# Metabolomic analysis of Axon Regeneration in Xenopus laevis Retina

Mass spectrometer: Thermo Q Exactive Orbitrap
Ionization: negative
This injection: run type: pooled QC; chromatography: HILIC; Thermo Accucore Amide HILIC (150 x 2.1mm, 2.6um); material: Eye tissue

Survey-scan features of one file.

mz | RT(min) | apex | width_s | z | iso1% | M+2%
250.8841 | 5.59 | 7.1e2 | 34 | - | - | -
340.8645 | 5.59 | 5.2e2 | 20 | - | - | -
219.0966 | 5.59 | 4.1e2 | 11 | - | - | -
248.9605 | 5.62 | 2.2e4 | 14 | - | - | -
196.9465 | 5.62 | 1.4e4 | 16 | - | - | -
238.9316 | 5.62 | 8.2e3 | 14 | - | - | -
231.0815 | 5.62 | 7.1e3 | 16 | - | - | -
225.0613 | 5.62 | 5.9e3 | 16 | - | - | -
215.0324 | 5.62 | 5.8e3 | 25 | - | - | -
127.0002 | 5.62 | 4.5e3 | 14 | - | - | -
258.9160 | 5.62 | 4.0e3 | 13 | - | - | -
137.0082 | 5.62 | 3.6e3 | 6 | - | - | -
181.9653 | 5.62 | 3.4e3 | 19 | - | - | -
322.8932 | 5.62 | 3.4e3 | 13 | - | - | -
306.9194 | 5.62 | 3.2e3 | 22 | - | - | -
223.0497 | 5.62 | 2.5e3 | 17 | - | - | -
240.9286 | 5.62 | 2.3e3 | 13 | - | - | -
207.9683 | 5.62 | 1.9e3 | 19 | - | - | -
256.9029 | 5.62 | 1.9e3 | 16 | - | - | -
217.0295 | 5.62 | 1.9e3 | 22 | - | - | -
160.9147 | 5.62 | 1.8e3 | 11 | - | - | -
374.9068 | 5.62 | 1.8e3 | 14 | - | - | -
299.0694 | 5.62 | 1.6e3 | 9 | - | - | -
330.9639 | 5.62 | 1.5e3 | 13 | - | - | -
188.9147 | 5.62 | 1.5e3 | 11 | - | - | -
275.9564 | 5.62 | 1.3e3 | 20 | - | - | -
298.8876 | 5.62 | 1.2e3 | 6 | - | - | -
390.8809 | 5.62 | 1.2e3 | 14 | - | - | -
230.8998 | 5.62 | 1.2e3 | 19 | - | - | -
343.9438 | 5.62 | 1.2e3 | 19 | - | - | -
338.8672 | 5.62 | 1.1e3 | 36 | - | - | -
162.9117 | 5.62 | 1.1e3 | 19 | - | - | -
416.8836 | 5.62 | 1.0e3 | 31 | - | - | -
442.8942 | 5.62 | 1.0e3 | 9 | - | - | -
406.8547 | 5.62 | 9.6e2 | 25 | - | - | -
119.0339 | 5.62 | 9.6e2 | 22 | - | - | -
296.8905 | 5.62 | 9.5e2 | 13 | - | - | -
316.8747 | 5.62 | 9.2e2 | 19 | - | - | -
150.9407 | 5.62 | 9.0e2 | 11 | - | - | -
278.9502 | 5.62 | 8.3e2 | 9 | - | - | -
312.8645 | 5.62 | 6.6e2 | 26 | - | - | -
220.0493 | 5.62 | 6.4e2 | 9 | - | - | -
376.9039 | 5.62 | 6.2e2 | 9 | - | - | -
468.8970 | 5.67 | 1.3e3 | 19 | - | - | -
380.8521 | 5.67 | 6.0e2 | 16 | - | - | -
157.0110 | 5.69 | 2.8e3 | 13 | - | - | -
185.0756 | 5.69 | 2.1e3 | 13 | - | - | -
327.9700 | 5.69 | 1.9e3 | 20 | - | - | -
228.9027 | 5.69 | 1.9e3 | 19 | - | - | -
226.0649 | 5.69 | 4.2e2 | 11 | - | - | -
316.9480 | 5.72 | 8.0e3 | 16 | - | - | -
191.9942 | 5.72 | 7.1e3 | 14 | - | - | -
82.9706 | 5.72 | 6.8e3 | 14 | - | - | -
384.9357 | 5.72 | 2.9e3 | 22 | - | - | -
183.9625 | 5.72 | 9.3e2 | 25 | - | - | -
125.0097 | 5.72 | 6.9e2 | 16 | - | - | -
92.0058 | 5.80 | 5.0e3 | 8 | - | - | -
82.9528 | 5.80 | 1.2e3 | 11 | - | - | -
789.4662 | 5.82 | 7.8e2 | 18 | - | - | -
160.8412 | 5.85 | 7.0e3 | 6 | - | - | -
170.8701 | 5.85 | 3.8e3 | 6 | - | - | -
259.9824 | 5.85 | 3.7e3 | 22 | - | - | -
129.9747 | 5.85 | 2.0e3 | 9 | - | - | -
257.9191 | 5.85 | 1.8e3 | 8 | - | - | -
242.9434 | 5.85 | 1.7e3 | 9 | - | - | -
249.9535 | 5.85 | 1.3e3 | 23 | - | - | -
135.0289 | 5.85 | 1.1e3 | 28 | - | - | -
87.7193 | 5.87 | 7.0e2 | 59 | - | - | -
87.7192 | 5.90 | 6.3e2 | 15 | - | - | -
87.7199 | 5.92 | 8.4e2 | 15 | - | - | -
91.8757 | 5.95 | 5.5e2 | 11 | - | - | -
132.8666 | 6.00 | 2.8e3 | 11 | - | - | -
128.9585 | 6.03 | 2.1e4 | 9 | - | - | -
124.0063 | 6.03 | 1.4e4 | 8 | - | - | -
134.8637 | 6.03 | 2.4e3 | 5 | - | - | -
322.8933 | 6.03 | 1.8e3 | 13 | - | - | -
520.9105 | 6.03 | 7.8e2 | 17 | - | - | -
158.9779 | 6.03 | 5.4e2 | 14 | - | - | -
220.8710 | 6.03 | 5.2e2 | 8 | - | - | -
160.8412 | 6.05 | 1.1e4 | 11 | - | - | -
468.8970 | 6.05 | 7.4e2 | 9 | - | - | -
183.9624 | 6.05 | 5.9e2 | 8 | - | - | -
993.3956 | 6.05 | 4.7e2 | 14 | - | - | -
635.6550 | 6.05 | 4.5e2 | 11 | - | - | -
91.0004 | 6.08 | 1.1e3 | 5 | - | - | -
269.0882 | 6.08 | 5.4e2 | 17 | - | - | -
248.9605 | 6.10 | 2.3e4 | 11 | 1 | 4 | -
190.9279 | 6.10 | 1.5e4 | 11 | 1 | 3 | -
82.9706 | 6.10 | 9.2e3 | 5 | - | - | -
105.0182 | 6.10 | 8.8e3 | 6 | - | - | -
258.9160 | 6.10 | 7.4e3 | 9 | - | - | -
221.0526 | 6.10 | 7.1e3 | 13 | - | - | -
196.9465 | 6.10 | 7.1e3 | 13 | - | - | -
264.9346 | 6.10 | 6.7e3 | 11 | - | - | -
215.0324 | 6.10 | 6.6e3 | 11 | 1 | 8 | 40
134.8639 | 6.10 | 6.6e3 | 9 | - | - | -
104.9527 | 6.10 | 6.3e3 | 9 | - | - | -
89.0232 | 6.10 | 6.0e3 | 8 | - | - | -
231.0815 | 6.10 | 5.6e3 | 11 | - | - | -
191.9943 | 6.10 | 5.1e3 | 11 | - | - | -
225.0613 | 6.10 | 5.1e3 | 11 | - | - | -
218.0932 | 6.10 | 4.9e3 | 9 | 1 | 12 | -
332.9221 | 6.10 | 4.6e3 | 11 | - | - | -
189.9310 | 6.10 | 4.1e3 | 11 | - | - | -
172.9406 | 6.10 | 3.9e3 | 11 | - | - | -
384.9357 | 6.10 | 3.7e3 | 13 | - | - | -
173.0906 | 6.10 | 3.6e3 | 13 | - | - | -
248.8871 | 6.10 | 3.5e3 | 9 | - | - | -
130.0611 | 6.10 | 3.5e3 | 17 | - | - | -
93.0067 | 6.10 | 2.9e3 | 8 | - | - | -
254.9057 | 6.10 | 2.7e3 | 11 | - | - | -
137.0082 | 6.10 | 2.7e3 | 13 | - | - | -
240.9286 | 6.10 | 2.6e3 | 9 | - | - | -
374.9067 | 6.10 | 2.5e3 | 13 | - | - | -
262.9763 | 6.10 | 2.5e3 | 11 | - | - | -
181.9653 | 6.10 | 2.3e3 | 11 | - | - | -
135.0289 | 6.10 | 2.1e3 | 6 | - | - | -
223.0497 | 6.10 | 2.1e3 | 11 | - | - | -
330.9639 | 6.10 | 1.8e3 | 13 | - | - | -
179.0555 | 6.10 | 1.8e3 | 9 | - | - | -
316.8746 | 6.10 | 1.7e3 | 9 | - | - | -
299.0694 | 6.10 | 1.5e3 | 11 | - | - | -
308.9165 | 6.10 | 1.4e3 | 16 | - | - | -
452.9232 | 6.10 | 1.4e3 | 13 | - | - | -
185.0757 | 6.10 | 1.4e3 | 9 | - | - | -
400.9095 | 6.10 | 1.3e3 | 17 | - | - | -
130.9566 | 6.10 | 1.3e3 | 28 | - | - | -
162.9117 | 6.10 | 1.3e3 | 9 | - | - | -
293.0494 | 6.10 | 1.3e3 | 9 | - | - | -
364.8780 | 6.10 | 1.2e3 | 11 | - | - | -
119.0339 | 6.10 | 1.1e3 | 9 | - | - | -
256.9029 | 6.10 | 1.1e3 | 8 | - | - | -
244.8768 | 6.10 | 9.5e2 | 11 | - | - | -
146.9821 | 6.10 | 8.8e2 | 11 | - | - | -
87.7206 | 6.10 | 8.8e2 | 13 | - | - | -
324.8905 | 6.10 | 8.7e2 | 13 | - | - | -
126.0021 | 6.10 | 7.9e2 | 8 | - | - | -
231.9316 | 6.10 | 7.6e2 | 13 | - | - | -
325.9067 | 6.10 | 7.1e2 | 9 | - | - | -
126.9348 | 6.10 | 6.6e2 | 13 | - | - | -
317.9515 | 6.10 | 6.5e2 | 25 | - | - | -
198.9447 | 6.10 | 5.6e2 | 14 | - | - | -
317.9411 | 6.10 | 5.4e2 | 14 | - | - | -
315.8778 | 6.10 | 5.0e2 | 11 | - | - | -
116.9714 | 6.10 | 4.9e2 | 9 | - | - | -
408.9069 | 6.10 | 4.7e2 | 13 | - | - | -
256.0083 | 6.10 | 4.5e2 | 22 | - | - | -
148.0065 | 6.10 | 3.7e2 | 8 | - | - | -
88.0391 | 6.21 | 4.5e2 | 11 | - | - | -
93.0067 | 6.23 | 2.3e3 | 9 | - | - | -
380.8522 | 6.23 | 3.9e2 | 13 | - | - | -
993.3306 | 6.26 | 7.2e2 | 13 | - | - | -
96.9589 | 6.29 | 3.9e2 | 17 | - | - | -
87.7134 | 6.31 | 5.1e2 | 11 | - | - | -
206.9441 | 6.31 | 4.3e2 | 11 | - | - | -
134.8649 | 6.34 | 4.9e3 | 9 | - | - | -
157.0110 | 6.34 | 3.5e3 | 11 | - | - | -
204.9437 | 6.34 | 3.1e3 | 8 | - | - | -
198.0491 | 6.34 | 2.3e3 | 16 | - | - | -
194.9882 | 6.34 | 2.0e3 | 20 | - | - | -
296.8905 | 6.34 | 1.8e3 | 8 | - | - | -
230.8998 | 6.34 | 1.7e3 | 33 | - | - | -
217.0296 | 6.34 | 1.6e3 | 13 | - | - | -
150.9407 | 6.34 | 1.5e3 | 27 | - | - | -
140.9851 | 6.34 | 1.2e3 | 27 | - | - | -
174.8642 | 6.34 | 1.1e3 | 14 | - | - | -
188.0202 | 6.34 | 1.1e3 | 16 | - | - | -
266.0373 | 6.34 | 1.0e3 | 22 | - | - | -
188.9325 | 6.34 | 9.7e2 | 25 | - | - | -
112.9869 | 6.34 | 8.2e2 | 8 | - | - | -
200.1188 | 6.34 | 7.7e2 | 25 | - | - | -
152.8828 | 6.34 | 6.9e2 | 17 | - | - | -
164.9467 | 6.34 | 6.7e2 | 9 | - | - | -
468.8971 | 6.34 | 6.5e2 | 19 | - | - | -
288.8588 | 6.34 | 5.4e2 | 9 | - | - | -
252.9473 | 6.34 | 4.5e2 | 13 | - | - | -
128.9585 | 6.37 | 1.6e4 | 9 | - | - | -
164.8353 | 6.37 | 1.6e4 | 8 | - | - | -
132.8668 | 6.37 | 1.4e4 | 11 | - | - | -
170.8701 | 6.37 | 1.2e4 | 11 | - | - | -
208.0643 | 6.37 | 1.2e4 | 30 | - | - | -
170.9435 | 6.37 | 1.1e4 | 9 | - | - | -
238.9316 | 6.37 | 9.0e3 | 13 | - | - | -
316.9480 | 6.37 | 8.8e3 | 16 | - | - | -
180.8990 | 6.37 | 7.7e3 | 11 | - | - | -
127.0002 | 6.37 | 4.3e3 | 9 | - | - | -
306.9194 | 6.37 | 4.1e3 | 13 | - | - | -
326.9036 | 6.37 | 3.9e3 | 8 | - | - | -
136.8621 | 6.37 | 3.8e3 | 11 | - | - | -
146.9377 | 6.37 | 3.6e3 | 8 | - | - | -
158.8459 | 6.37 | 3.5e3 | 8 | - | - | -
129.9747 | 6.37 | 3.4e3 | 11 | - | - | -
174.9554 | 6.37 | 3.1e3 | 8 | - | - | -
118.9297 | 6.37 | 2.6e3 | 11 | - | - | -
126.8800 | 6.37 | 2.6e3 | 8 | - | - | -
254.9057 | 6.37 | 2.5e3 | 9 | - | - | -
184.8859 | 6.37 | 1.8e3 | 6 | - | - | -
136.9088 | 6.37 | 1.6e3 | 9 | - | - | -
196.0723 | 6.37 | 1.3e3 | 8 | - | - | -
176.0670 | 6.37 | 1.2e3 | 25 | - | - | -
